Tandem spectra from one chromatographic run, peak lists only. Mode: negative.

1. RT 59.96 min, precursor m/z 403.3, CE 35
    [357.3,100.0]
    [339.2,39.8]
    [385.1,18.0]
    [359.2,10.1]
    [307.3,8.8]
    [316.2,7.0]
    [380.1,6.9]
    [355.4,6.8]
    [397.2,5.5]
    [303.7,5.3]
    [363.3,4.6]
    [365.6,4.2]

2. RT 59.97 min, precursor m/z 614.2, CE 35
    [568.0,100.0]
    [605.2,69.6]
    [596.9,61.8]
    [517.8,38.8]
    [596.3,32.1]
    [577.7,28.0]
    [462.1,26.0]
    [525.8,17.9]
    [551.1,17.9]
    [350.3,16.6]
    [587.0,14.9]
    [499.8,11.6]
    [523.0,10.6]
    [526.5,8.7]
    [469.5,8.7]
    [551.7,8.7]
    [561.3,4.9]

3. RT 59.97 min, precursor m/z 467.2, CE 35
    [449.0,100.0]
    [449.9,90.8]
    [420.8,66.0]
    [370.8,38.9]
    [423.2,38.1]
    [399.1,33.1]
    [331.8,22.5]
    [440.5,21.1]
    [438.8,20.0]
    [404.9,19.3]
    [393.5,18.4]
    [320.9,18.3]
    [247.1,17.3]
    [424.0,16.0]
    [168.8,14.4]
    [409.1,14.4]
    [430.2,13.7]
    [378.8,12.0]
    [212.7,10.9]
    [382.2,10.9]
    [432.7,10.9]
    [434.4,10.2]

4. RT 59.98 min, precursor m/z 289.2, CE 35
    [271.2,100.0]

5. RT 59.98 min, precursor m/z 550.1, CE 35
    [454.3,100.0]
    [219.9,62.6]
    [514.4,32.3]
    [513.7,28.7]
    [201.9,24.8]
    [532.0,21.5]
    [474.4,13.3]
    [503.6,13.2]
    [500.5,12.8]
    [481.9,12.3]
    [262.1,11.8]
    [321.0,10.4]
    [532.8,9.1]
    [420.2,8.4]
    [512.3,8.2]
    [506.0,8.0]
    [476.3,7.3]
    [465.3,6.5]
    [280.1,6.2]
    [511.2,6.2]
    [300.3,5.6]
    [426.3,5.4]

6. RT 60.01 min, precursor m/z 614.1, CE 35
    [595.8,100.0]
    [592.2,87.4]
    [567.7,76.2]
    [579.0,72.7]
    [565.9,44.0]
    [514.8,37.1]
    [570.3,31.7]
    [518.2,28.6]
    [540.7,27.6]
    [582.9,23.3]
    [568.5,21.2]
    [530.2,19.2]
    [499.4,18.7]
    [512.6,18.4]
    [546.5,18.1]
    [450.0,17.9]
    [466.7,16.8]
    [342.6,14.8]
    [573.9,12.4]
    [491.4,12.0]
    [345.4,10.9]
    [578.2,9.0]

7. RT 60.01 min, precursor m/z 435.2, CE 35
    [377.2,100.0]
    [389.2,89.6]
    [372.9,60.2]
    [391.2,50.1]
    [417.4,48.2]
    [416.8,35.0]
    [224.9,34.4]
    [339.0,27.6]
    [289.1,24.9]
    [295.3,24.6]
    [399.4,24.5]
    [322.3,19.1]
    [340.1,17.9]
    [351.1,16.2]
    [360.8,15.6]
    [392.0,14.1]
    [325.3,13.8]
    [407.0,11.6]
    [335.3,10.9]
    [212.3,9.6]
    [287.2,9.4]
    [353.6,9.1]

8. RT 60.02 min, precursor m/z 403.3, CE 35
    [357.1,100.0]
    [339.3,74.6]
    [385.3,71.5]
    [233.1,11.7]
    [367.2,9.7]
    [382.8,9.4]
    [369.7,8.6]
    [271.0,7.2]
    [358.0,6.9]
    [287.4,6.3]
    [387.1,6.0]
    [343.3,5.7]
    [135.1,5.7]
    [329.9,5.5]
    [310.9,5.2]
    [301.3,5.1]
    [199.3,5.1]
    [397.2,4.5]

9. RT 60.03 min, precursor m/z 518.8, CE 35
    [456.4,100.0]
    [482.2,91.1]
    [501.0,84.8]
    [455.1,61.1]
    [483.2,47.7]
    [447.4,31.5]
    [472.5,30.8]
    [473.5,18.3]
    [446.4,13.2]
    [492.9,12.1]
    [486.8,11.8]
    [499.5,11.7]
    [429.2,11.2]
    [230.0,11.0]
    [461.3,9.7]
    [502.4,9.1]
    [500.3,8.4]
    [357.1,8.1]
    [450.7,7.6]
    [474.6,6.6]
    [439.5,6.5]
    [299.1,5.8]

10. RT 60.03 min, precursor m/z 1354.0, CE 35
    [1314.4,100.0]
    [1353.9,92.9]

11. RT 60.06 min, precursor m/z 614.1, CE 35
    [568.4,100.0]
    [569.6,69.1]
    [614.5,59.2]
    [603.9,54.1]
    [595.7,53.4]
    [578.1,31.9]
    [405.3,27.3]
    [529.7,25.8]
    [525.5,21.3]
    [534.3,19.9]
    [381.5,18.0]
    [494.5,16.4]
    [546.3,16.3]
    [496.0,13.4]
    [540.2,12.6]
    [443.0,10.2]
    [510.9,7.7]
    [559.9,7.6]
    [247.1,6.8]
    [471.9,5.6]
    [552.6,4.7]
    [596.6,4.7]

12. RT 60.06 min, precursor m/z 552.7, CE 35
    [456.1,100.0]
    [221.8,93.0]
    [515.9,34.8]
    [549.9,23.8]
    [457.4,16.7]
    [534.2,14.4]
    [485.1,11.2]
    [468.8,10.0]
    [489.3,9.3]
    [535.4,9.2]
    [424.1,8.9]
    [462.0,8.7]
    [203.8,8.5]
    [220.0,8.2]
    [478.3,8.0]
    [453.2,7.2]
    [439.3,6.2]
    [514.1,5.9]
    [517.6,5.7]
    [498.3,4.9]
    [506.1,4.8]
    [460.3,4.4]

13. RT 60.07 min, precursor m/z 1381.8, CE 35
    [1330.4,100.0]
    [1345.6,41.7]

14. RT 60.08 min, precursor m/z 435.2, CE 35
    [389.2,100.0]
    [400.1,41.1]
    [399.3,35.4]
    [416.9,27.6]
    [371.1,22.9]
    [377.0,18.1]
    [418.0,17.7]
    [251.1,11.7]
    [321.3,10.3]
    [243.2,9.9]
    [347.1,9.7]
    [360.9,9.1]
    [310.2,8.7]
    [391.0,7.7]
    [406.6,7.5]
    [313.1,7.1]
    [249.1,6.6]
    [288.9,6.2]
    [374.1,6.0]
    [334.9,6.0]
    [359.8,5.8]
    [373.1,5.6]

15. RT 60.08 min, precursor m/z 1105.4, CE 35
    [1092.1,100.0]
    [1102.6,40.6]
    [369.1,12.8]

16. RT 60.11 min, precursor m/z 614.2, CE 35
    [596.5,100.0]
    [568.5,95.7]
    [567.6,73.5]
    [613.9,70.3]
    [578.2,64.4]
    [605.6,58.2]
    [575.7,46.6]
    [552.3,45.0]
    [595.3,38.9]
    [590.9,36.5]
    [518.1,36.1]
    [569.9,26.1]
    [546.1,20.5]
    [586.5,17.6]
    [470.7,17.5]
    [572.0,15.6]
    [471.5,13.6]
    [500.4,12.4]
    [339.0,8.0]
    [561.0,6.3]
    [488.0,5.8]

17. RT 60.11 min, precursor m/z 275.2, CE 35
    [257.2,100.0]

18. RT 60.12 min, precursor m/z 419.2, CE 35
    [373.2,100.0]
    [355.2,55.1]
    [374.9,14.1]
    [384.2,13.4]
    [375.8,10.3]
    [401.1,9.6]
    [402.1,8.3]
    [381.0,7.5]
    [356.7,5.8]
    [376.4,5.7]
    [377.3,4.5]
    [301.2,4.2]
    [404.2,4.2]
    [287.1,4.1]

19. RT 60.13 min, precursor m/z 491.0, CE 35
    [454.3,100.0]
    [445.4,28.4]
    [455.3,19.9]
    [381.1,15.4]
    [444.5,14.9]
    [473.0,7.5]
    [472.4,6.4]

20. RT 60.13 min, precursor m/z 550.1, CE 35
    [219.9,100.0]
    [514.2,64.1]
    [454.4,40.6]
    [407.0,33.1]
    [504.1,32.6]
    [201.9,31.9]
    [533.1,29.7]
    [476.2,22.8]
    [512.1,17.2]
    [541.6,12.2]
    [514.9,11.7]
    [482.0,11.4]
    [390.0,10.3]
    [532.3,10.0]
    [378.9,10.0]
    [391.2,8.8]
    [519.4,8.2]
    [231.1,7.2]
    [267.7,7.0]
    [303.4,6.7]
    [294.0,6.4]
    [166.8,5.8]

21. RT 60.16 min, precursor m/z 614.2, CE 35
    [596.2,100.0]
    [570.1,62.5]
    [599.0,23.8]
    [549.7,18.0]
    [466.0,16.7]
    [411.8,16.2]
    [584.9,16.0]
    [529.3,11.9]
    [546.6,9.3]
    [517.8,8.7]
    [567.5,5.8]

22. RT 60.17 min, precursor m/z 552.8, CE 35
    [221.8,100.0]
    [456.3,82.3]
    [516.3,63.8]
    [535.2,60.8]
    [514.4,49.6]
    [508.5,32.3]
    [484.7,32.1]
    [454.3,29.7]
    [220.1,24.9]
    [315.8,22.3]
    [457.3,19.7]
    [464.6,18.9]
    [552.9,17.6]
    [506.8,16.9]
    [427.1,16.8]
    [509.3,15.7]
    [460.3,15.6]
    [490.0,15.6]
    [479.2,15.1]
    [496.1,13.7]
    [525.2,13.7]
    [350.9,13.1]

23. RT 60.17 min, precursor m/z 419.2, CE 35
    [373.1,100.0]
    [355.3,67.3]
    [400.9,21.9]
    [337.3,13.0]
    [384.2,9.2]
    [345.9,6.2]
    [401.8,5.7]
    [375.2,4.4]
    [419.0,4.3]
    [383.4,4.2]
    [343.3,4.0]

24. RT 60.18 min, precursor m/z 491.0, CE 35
    [454.3,100.0]
    [455.3,29.0]
    [445.3,27.7]
    [381.1,20.7]
    [444.3,8.7]
    [472.9,8.2]
    [409.1,4.9]

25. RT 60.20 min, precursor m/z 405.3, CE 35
    [359.2,100.0]
    [341.4,33.6]
    [387.1,11.2]

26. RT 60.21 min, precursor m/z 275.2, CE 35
    [257.2,100.0]

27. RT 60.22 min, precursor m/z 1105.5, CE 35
    [1105.4,100.0]
    [1085.8,34.1]

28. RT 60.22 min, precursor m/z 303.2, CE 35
    [285.3,100.0]

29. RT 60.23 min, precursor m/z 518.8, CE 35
    [482.2,100.0]
    [455.0,34.3]
    [456.3,30.6]
    [472.0,24.7]
    [500.7,20.7]
    [483.3,19.9]
    [473.2,15.8]
    [480.3,10.7]
    [446.4,10.2]
    [509.4,7.6]
    [457.2,7.6]
    [495.5,7.4]
    [421.4,6.7]
    [461.1,6.3]
    [478.6,5.5]
    [501.5,5.4]
    [411.0,4.5]
    [304.9,4.2]

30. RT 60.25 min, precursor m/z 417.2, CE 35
    [371.2,100.0]
    [353.2,52.9]
    [399.1,50.0]
    [173.1,17.3]
    [396.9,15.0]
    [380.3,9.1]
    [162.9,9.0]
    [379.2,7.8]
    [229.3,7.8]
    [260.9,7.3]
    [355.3,6.9]
    [354.5,6.6]
    [389.0,5.4]
    [400.1,5.2]
    [403.1,4.7]
    [321.6,4.4]
    [373.8,4.3]
    [349.2,4.1]

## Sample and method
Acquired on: LTQ-FT (Thermo Fisher Scientific)
This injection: blank injection
Project: LC-MS analysis of parsley
